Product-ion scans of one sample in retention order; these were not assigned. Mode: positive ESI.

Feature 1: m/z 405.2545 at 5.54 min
high, > 50 %: 131.042,132.903,144.067,155.067,201.091,210.217,237.115,248.059,248.150,263.236,277.920,282.060,290.179,291.197,293.135,294.135,295.143,345.709,359.177,373.207,389.188,403.170
mid, 10–50 %: 403.238

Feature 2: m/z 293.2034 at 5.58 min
high, > 50 %: 293.207
mid, 10–50 %: 273.215
low, ≤ 10 %: 73.901,107.088,121.025,142.122,149.025,149.076,158.119,158.968,160.132,161.134,205.104,208.946,216.915,220.098,233.111,240.053,241.093,247.047,248.128,257.226,260.110,271.941,279.222,291.152,291.192

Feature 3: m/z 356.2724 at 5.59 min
high, > 50 %: 227.127
mid, 10–50 %: 121.064,165.090,228.130,339.249
low, ≤ 10 %: 123.072,209.122,222.113,222.951,227.175,229.114,241.189,253.150,277.114,281.181,285.166,293.245,309.166,309.937,315.162,317.185,339.901,354.298,354.328,356.277

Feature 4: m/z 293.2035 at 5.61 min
high, > 50 %: 125.072,140.106,142.124,149.025,158.125,160.131,226.960,254.930,262.901,273.223,276.125,291.136
mid, 10–50 %: 102.094,147.066,159.120,161.130,189.051,196.883,220.104,274.220

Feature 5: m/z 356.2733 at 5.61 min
high, > 50 %: 227.128
mid, 10–50 %: 121.064,165.092
low, ≤ 10 %: 95.084,133.082,166.091,171.117,173.094,218.128,220.944,228.133,229.015,229.133,230.164,234.109,240.921,271.223,274.877,279.928,295.157,308.877,309.167,313.169,315.194,317.199,325.089,339.249,340.258,343.142

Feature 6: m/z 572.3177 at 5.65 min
high, > 50 %: 321.169,364.193,383.104,469.187,555.262,570.321
mid, 10–50 %: 121.036,149.024,161.140,199.235,236.098,243.157,249.073,253.098,291.140,317.137,345.195,363.130,363.206,365.105,371.142,377.190,384.120,401.136,415.215,428.937,435.325,463.192,488.891,500.239,504.785,513.285,513.998,524.979,527.989,569.321

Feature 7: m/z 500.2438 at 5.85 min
high, > 50 %: 140.068,156.102,189.087,203.071,213.221,218.119,226.944,242.868,246.139,249.111,252.085,266.157,276.185,277.934,288.917,295.202,330.846,361.214,365.142,371.157,383.193,383.914,385.175,401.057,404.924,419.176,421.162,439.275,455.251,457.815,459.772,462.310,489.970,497.830,498.190

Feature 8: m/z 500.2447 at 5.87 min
high, > 50 %: 129.072,159.013,177.113,197.976,211.102,226.947,278.894,283.151,283.178,287.127,303.116,313.659,321.155,326.876,327.203,328.209,347.154,350.887,366.141,379.145,384.269,399.197,413.802,419.791,425.910,426.810,427.089,440.143,451.226,455.723,459.265,497.226,497.574,497.972,498.203,498.282

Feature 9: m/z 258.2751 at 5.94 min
high, > 50 %: 219.101
mid, 10–50 %: 137.102,157.098,179.102,181.984,183.073,194.866,199.173,203.148,204.167,207.170,214.067,218.042,234.944,237.112,240.269,241.162,246.794,256.142,256.259,256.298

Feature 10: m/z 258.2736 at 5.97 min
high, > 50 %: 219.100,256.303
mid, 10–50 %: 101.007,111.116,117.090,125.125,127.146,153.135,175.116,193.084,197.061,207.176,215.090,218.942,220.027,226.076,237.106,237.952,240.263
low, ≤ 10 %: 256.261

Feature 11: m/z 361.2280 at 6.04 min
high, > 50 %: 158.969,163.038,168.142,180.046,225.150,226.952,304.222,319.000,321.080,338.920,357.889,359.250
mid, 10–50 %: 102.064,129.056,136.897,169.142,213.936,229.033,239.173,243.147,247.884,248.891,256.082,268.066,279.097,305.156,311.176,320.125,322.177,341.088,359.046

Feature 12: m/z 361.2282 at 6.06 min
high, > 50 %: 109.102,149.023,158.967,168.137,175.111,199.106,226.955,227.179,231.065,239.139,247.878,252.104,253.217,264.896,268.206,279.156,281.719,286.304,287.197,290.919,291.962,305.114,312.884,317.194,318.187,319.212,319.260,320.894,323.216,343.895,359.178,359.219,359.275
mid, 10–50 %: 359.161

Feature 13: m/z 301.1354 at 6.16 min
high, > 50 %: 107.052,179.110,205.156,231.955,245.076,258.280,259.133,260.056,260.079,260.901,276.943,283.208,299.117
mid, 10–50 %: 180.979,201.038,213.128,239.142,240.137,259.281,266.167,276.265,280.048,281.045,284.284

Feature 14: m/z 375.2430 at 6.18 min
high, > 50 %: 68.069,141.137,237.222,283.264,286.068,295.153,301.142,333.198,341.147,373.233
mid, 10–50 %: 144.003,174.100,191.065,253.920,258.271,262.949,278.050,324.989,350.871,355.284,372.346,373.157

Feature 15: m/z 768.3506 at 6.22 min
high, > 50 %: 226.947,506.229,697.333,745.826,766.527
mid, 10–50 %: 177.118,188.969,221.986,231.062,247.206,289.180,292.905,303.118,340.930,341.118,353.217,378.172,406.190,430.914,466.255,469.242,488.070,510.349,553.351,568.238,598.305,601.200,634.876,656.887,701.528,713.018,747.403,750.496,751.543,765.476,766.225

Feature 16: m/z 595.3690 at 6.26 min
high, > 50 %: 127.047,142.061,172.061,200.104,230.113,232.098,234.115,241.045,243.120,261.187,283.117,302.146,309.118,323.123,339.205,389.935,390.855,395.876,424.169,436.135,460.852,488.764,499.856,503.320,512.834,513.087,513.244,527.175,530.841,534.852,547.980,551.316,580.204,584.767,593.335,593.603

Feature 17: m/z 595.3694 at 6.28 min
high, > 50 %: 139.069,174.085,223.978,235.097,236.097,239.093,243.117,245.085,261.155,265.967,280.149,282.960,287.157,288.927,325.094,344.985,361.347,362.180,362.926,407.178,422.066,423.228,430.898,454.810,458.996,468.106,469.329,496.765,510.269,527.349,547.296,550.845,552.739,560.255,564.058,565.775

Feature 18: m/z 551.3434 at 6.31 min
high, > 50 %: 127.031,140.087,170.091,171.065,199.087,207.133,223.998,247.148,261.094,287.147,299.171,344.855,354.809,384.858,395.361,397.108,419.180,425.210,428.999,438.812,461.006,479.267,485.798,487.247,491.928,537.530
mid, 10–50 %: 465.244,466.254

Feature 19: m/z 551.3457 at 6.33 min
high, > 50 %: 105.004,137.058,171.065,212.158,465.240,506.123,548.413,549.141
mid, 10–50 %: 128.034,142.058,167.899,185.093,186.080,219.143,225.021,245.140,271.152,330.208,364.284,377.193,384.081,423.747,425.215,431.236,459.306,485.298,486.864,492.749,509.338,514.602,535.340,537.289,544.278,548.185,548.861

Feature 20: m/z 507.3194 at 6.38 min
high, > 50 %: 123.048,138.093,165.010,171.061,171.115,191.109,193.128,199.126,200.102,203.020,203.806,208.106,221.207,243.120,254.171,260.120,262.929,297.078,305.107,332.941,375.252,381.826,421.210,426.267,435.212,437.262,448.789,456.007,467.807,482.903,487.361,496.316,499.669,504.226

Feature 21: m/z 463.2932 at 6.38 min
high, > 50 %: 463.300
mid, 10–50 %: 337.164
low, ≤ 10 %: 121.062,127.042,151.071,188.063,197.137,210.119,215.093,220.107,222.114,262.920,269.861,270.067,282.157,304.985,310.077,336.166,364.880,371.299,377.193,378.191,380.230,385.221,389.734,410.823,421.329,438.286,444.344,460.916,461.296

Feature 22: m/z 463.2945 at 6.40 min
high, > 50 %: 111.042,127.047,132.974,169.077,170.974,186.085,215.087,223.025,248.238,327.952,328.168,337.145,337.174,376.147,377.194,385.225,387.847,389.031,394.060,407.233,419.176,444.839,461.282
mid, 10–50 %: 199.093,245.078,289.187,374.435,420.178,444.307,446.297

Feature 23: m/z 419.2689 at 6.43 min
high, > 50 %: 155.069,198.904,199.098,235.063,239.141,243.017,259.110,273.180,291.194,293.130,307.183,312.138,315.926,328.663,339.194,350.893,359.031,359.221,360.881,363.119,367.978,379.043,386.034,388.019,415.374,417.767
mid, 10–50 %: 417.208

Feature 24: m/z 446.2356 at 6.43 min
high, > 50 %: 446.241
mid, 10–50 %: 375.254
low, ≤ 10 %: 123.081,177.158,181.081,207.996,226.948,285.140,286.789,287.163,296.170,347.058,395.112,397.072,399.217,407.744,408.282,416.450,435.296,444.293

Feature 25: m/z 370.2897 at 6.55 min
high, > 50 %: 227.128
mid, 10–50 %: 121.065
low, ≤ 10 %: 93.069,95.051,157.180,159.970,161.057,163.152,164.944,165.094,183.106,220.938,225.944,226.915,228.128,268.255,276.946,282.284,291.233,296.095,327.235,331.207,332.258,336.276,351.170,352.025,353.266,355.378

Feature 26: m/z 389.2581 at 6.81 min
high, > 50 %: 149.026,149.130,165.072,178.961,180.097,189.095,235.106,237.125,248.101,249.102,252.889,262.901,315.175,317.173,339.122,387.250

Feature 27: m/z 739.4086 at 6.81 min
high, > 50 %: 119.087,149.089,181.124,221.154,248.138,262.108,313.121,315.050,329.194,343.224,385.179,403.280,449.241,461.828,493.245,497.275,513.187,548.900,558.284,563.237,585.106,597.825,611.360,670.127,709.412,735.430,735.861,736.449,737.517

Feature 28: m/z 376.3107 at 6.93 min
high, > 50 %: 132.990,201.004,243.175,245.094,247.202,249.105,256.914,285.174,294.932,299.192,309.214,314.128,315.389,316.957,320.015,332.361,333.221,342.093,355.375,357.099,374.227,374.335

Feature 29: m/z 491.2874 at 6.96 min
high, > 50 %: 140.042,140.075,169.044,183.980,199.087,202.103,204.259,205.099,212.945,213.067,226.959,288.920,318.070,319.129,325.916,377.318,403.195,407.178,419.198,429.453,430.993,460.929,471.323,489.264
mid, 10–50 %: 285.130,383.150,401.256,431.456,488.263,489.300

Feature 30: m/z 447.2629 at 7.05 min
high, > 50 %: 157.106,158.968,168.065,201.027,223.145,259.941,264.930,309.238,346.840,358.689,382.275,383.818,392.909,399.839,411.229,411.277,444.354,445.276
mid, 10–50 %: 163.079,243.947,278.224,287.316,311.078,357.909,360.153,384.208,393.209,399.037,403.860,405.345,428.317,444.233,445.307

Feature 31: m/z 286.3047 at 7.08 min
high, > 50 %: 284.332
mid, 10–50 %: 127.989,141.959,146.907,156.189,198.133,208.168,221.181,239.810,242.016,268.307,274.211,281.339,284.293
low, ≤ 10 %: 97.025,130.157,144.104,172.017,198.223,207.182,220.935,238.945,258.876,277.808,284.163,284.244

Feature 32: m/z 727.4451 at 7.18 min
high, > 50 %: 376.319
mid, 10–50 %: 377.321
low, ≤ 10 %: 116.047,149.130,152.088,195.957,215.129,226.954,266.236,272.073,286.217,322.255,373.905,375.252,376.252,378.326,379.920,437.284,503.928,523.614,539.207,543.815,544.744,564.106,598.770,601.290,620.290,648.646,652.311,660.214,716.623,724.364,725.405

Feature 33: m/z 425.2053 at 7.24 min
high, > 50 %: 281.138,288.920,365.193
mid, 10–50 %: 129.095,169.101,197.135,209.074,216.796,222.150,232.866,245.069,265.145,286.904,289.923,292.963,294.287,333.116,346.306,351.145,364.144,382.088,383.307,406.287,423.156,423.218,423.314

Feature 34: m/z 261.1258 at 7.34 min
high, > 50 %: 219.099,259.279
mid, 10–50 %: 113.060,118.952,130.999,133.101,170.096,187.062,192.018,192.938,202.165,211.137,218.946,221.119,227.122,239.956,241.277,242.113,243.080,258.274,259.069,259.124,259.163

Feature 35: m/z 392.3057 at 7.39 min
high, > 50 %: 221.177,374.305
mid, 10–50 %: 136.074,164.101,179.130,192.137,193.142,206.154,220.165,222.180,235.194,236.165,248.197,249.204,250.177,264.191,276.193,278.210,290.207,348.319,375.305,390.272
low, ≤ 10 %: 127.146,138.085,165.106,177.124,178.124,194.111,213.160,237.195,238.173,252.205,262.177,265.201,293.212,373.285

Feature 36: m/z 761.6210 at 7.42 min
high, > 50 %: 392.314
mid, 10–50 %: 221.182,250.181,393.314
low, ≤ 10 %: 94.030,136.074,147.079,150.089,158.965,164.110,179.129,180.097,192.142,201.097,203.117,205.087,206.155,222.176,238.183,251.053,262.178,263.188,289.140,290.203,347.143,358.274,372.808,374.302,390.290,393.153,394.321,396.938,424.896,462.225,497.142,497.684

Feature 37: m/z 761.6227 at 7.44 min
high, > 50 %: 392.314
mid, 10–50 %: 250.173,262.177,290.207,374.308,393.313,444.677,648.103
low, ≤ 10 %: 136.095,138.052,150.092,178.115,178.993,187.034,192.128,207.156,220.170,221.187,236.171,260.776,263.181,268.960,272.168,276.192,305.181,313.096,325.262,347.314,375.245,410.296,450.318,457.296,486.861,492.884,662.332,713.546

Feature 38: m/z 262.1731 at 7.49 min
high, > 50 %: 262.176
mid, 10–50 %: 219.101
low, ≤ 10 %: 117.913,131.087,183.076,185.115,201.077,204.868,220.938,237.119,243.079,260.094

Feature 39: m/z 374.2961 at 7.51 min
high, > 50 %: 137.135,142.987,214.991,222.939,228.122,242.050,250.980,273.118,278.253,286.250,288.917,297.175,299.171,306.681,312.079,313.078,330.263,335.244,339.008,348.041,372.166,372.447

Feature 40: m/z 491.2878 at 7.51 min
high, > 50 %: 122.096,226.948,251.239,255.229,272.950,275.171,288.920,336.984,361.244,444.328,453.016,471.967,489.310,489.341
mid, 10–50 %: 109.098,369.136,376.861,392.312,401.738

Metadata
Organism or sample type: Cyanobacteria
Instrument: maXis
Study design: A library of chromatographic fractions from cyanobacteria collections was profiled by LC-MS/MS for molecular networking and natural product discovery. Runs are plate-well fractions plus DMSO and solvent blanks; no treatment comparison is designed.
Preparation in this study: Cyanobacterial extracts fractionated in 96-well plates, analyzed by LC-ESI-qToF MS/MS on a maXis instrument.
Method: LC-ESI-qToF MS/MS, maXis
Dataset: Cyanobacteria
